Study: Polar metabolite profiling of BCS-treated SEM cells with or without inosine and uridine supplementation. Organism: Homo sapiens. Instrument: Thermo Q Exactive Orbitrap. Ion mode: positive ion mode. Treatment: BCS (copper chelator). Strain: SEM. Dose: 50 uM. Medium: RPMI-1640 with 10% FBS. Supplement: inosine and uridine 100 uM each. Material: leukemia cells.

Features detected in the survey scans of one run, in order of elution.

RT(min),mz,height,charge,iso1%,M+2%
10.52,249.071,1.4e5,-,-,-
10.52,172.061,1.0e5,-,-,-
10.52,463.089,8.5e4,-,-,-
10.52,744.082,8.2e4,-,-,-
10.52,403.028,6.3e4,-,-,-
10.52,189.196,6.2e4,-,-,-
10.52,321.044,5.6e4,-,-,-
10.54,387.033,2.8e5,-,-,-
10.54,381.042,2.0e5,-,-,-
10.54,387.064,8.0e4,-,-,-
10.54,518.257,7.9e4,-,-,-
10.54,195.077,6.1e4,-,-,-
10.54,370.097,5.9e4,-,-,-
10.54,182.081,4.8e4,-,-,-
10.56,307.065,6.7e5,-,-,-
10.56,451.119,9.3e4,-,-,-
10.56,435.075,7.2e4,-,-,-
10.56,412.108,5.1e4,-,-,-
10.58,470.114,2.0e5,-,-,-
10.58,329.047,1.0e5,-,-,-
10.58,524.125,7.6e4,-,-,-
10.58,390.064,7.0e4,-,-,-
10.58,269.077,6.5e4,-,-,-
10.60,241.082,6.0e4,-,-,-
10.60,141.066,5.3e4,-,-,-
10.60,135.102,5.0e4,-,-,-
10.62,158.045,1.4e5,-,-,-
10.62,631.169,1.4e5,-,-,-
10.62,350.156,6.5e4,-,-,-
10.62,175.148,6.4e4,-,-,-
10.62,153.091,6.0e4,-,-,-
10.62,169.086,5.4e4,-,-,-
10.64,287.087,2.1e5,-,-,-
10.64,529.988,1.6e5,-,-,-
10.64,328.109,5.9e4,-,-,-
10.64,570.457,5.6e4,-,-,-
10.64,144.138,4.9e4,-,-,-
10.66,343.053,4.8e5,1,16,-
10.66,363.150,2.1e5,-,-,-
10.66,475.069,1.5e5,-,-,-
